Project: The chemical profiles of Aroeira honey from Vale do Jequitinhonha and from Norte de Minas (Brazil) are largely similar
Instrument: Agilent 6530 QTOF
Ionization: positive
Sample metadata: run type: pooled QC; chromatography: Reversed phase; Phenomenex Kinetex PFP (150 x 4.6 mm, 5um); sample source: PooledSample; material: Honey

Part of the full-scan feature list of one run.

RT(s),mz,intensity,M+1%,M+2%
71,129.054,1.3e3,-,-
71,441.799,1.2e3,-,-
72,127.039,1.4e3,-,-
72,136.061,1.3e3,-,-
73,150.113,1.3e3,-,-
73,273.185,2.0e3,-,-
73,309.125,1.6e3,-,-
73,133.064,1.3e3,-,-
74,121.029,4.4e3,-,-
74,122.097,3.6e3,-,-
74,297.241,1.8e3,-,-
74,122.967,1.6e3,-,-
74,111.044,1.6e3,-,-
74,113.060,1.5e3,-,-
74,392.288,1.4e3,-,-
74,271.205,1.2e3,-,-
74,127.073,1.2e3,-,-
74,287.235,1.1e3,-,-
74,315.157,1.1e3,-,-
74,161.060,3.4e3,-,-
75,167.034,2.4e3,-,-
75,250.085,1.4e3,-,-
75,382.148,2.3e3,-,-
75,124.040,1.5e3,-,-
75,114.066,1.5e3,-,-
75,135.080,1.2e3,-,-
76,263.235,1.2e3,-,-
76,391.285,4.3e3,-,-
76,179.071,1.6e3,-,-
77,331.321,1.3e3,-,-
77,234.149,2.1e3,-,-
77,193.930,1.5e3,-,-
78,110.071,1.9e3,-,-
79,419.316,1.6e3,-,-
79,338.341,1.3e3,-,-
80,371.315,1.7e3,-,-
81,122.096,3.5e3,-,-
81,109.944,1.6e3,-,-
81,315.156,1.2e3,-,-
81,142.948,1.2e3,-,-
81,255.268,1.1e3,-,-
81,279.159,2.1e3,-,-
81,129.055,1.2e3,-,-
81,218.933,1.1e3,-,-
82,151.028,1.5e3,-,-
82,113.059,1.3e3,-,-
83,250.879,1.1e3,-,-
84,311.141,1.1e3,-,-
84,124.963,1.2e3,-,-
85,203.053,2.6e3,-,-
85,166.959,1.6e3,-,-
85,218.930,1.5e3,-,-
86,250.086,1.2e3,-,-
86,353.306,1.1e3,-,-
87,132.102,1.1e3,-,-
89,127.073,1.1e3,-,-
89,220.921,1.1e3,-,-
89,109.944,2.2e3,-,-
89,125.927,1.6e3,-,-
89,109.102,1.5e3,-,-
89,106.972,1.5e3,-,-
90,122.097,3.0e3,-,-
90,104.009,2.0e3,-,-
90,151.028,1.1e3,-,-
91,124.935,1.2e3,-,-
92,244.942,2.2e3,-,-
92,124.039,1.2e3,-,-
93,154.976,1.6e3,-,-
93,137.964,1.2e3,-,-
93,127.038,1.1e3,-,-
93,126.987,1.1e3,-,-
93,122.948,1.1e3,-,-
93,105.034,1.4e3,-,-
93,168.950,1.2e3,-,-
94,122.967,2.9e3,-,-
94,109.943,2.1e3,-,-
94,218.933,1.3e3,-,-
95,149.058,2.2e3,-,-
95,241.944,2.3e3,-,-
96,445.797,1.7e3,-,-
96,220.924,1.4e3,-,-
96,134.942,1.2e3,-,-
97,113.001,1.3e3,-,-
97,101.060,1.2e3,-,-
97,315.157,1.1e3,-,-
98,118.086,2.3e3,-,-
99,135.081,1.1e3,-,-
100,297.239,1.3e3,-,-
100,271.264,1.1e3,-,-
100,232.133,4.8e3,-,-
100,271.205,1.1e3,-,-
101,218.930,1.1e3,-,-
102,122.948,1.5e3,-,-
102,193.930,1.5e3,-,-
103,441.802,1.1e3,-,-
103,152.980,1.7e3,-,-
103,168.951,1.3e3,-,-
104,116.931,1.3e3,-,-
104,273.186,1.3e3,-,-
105,279.160,1.7e3,-,-
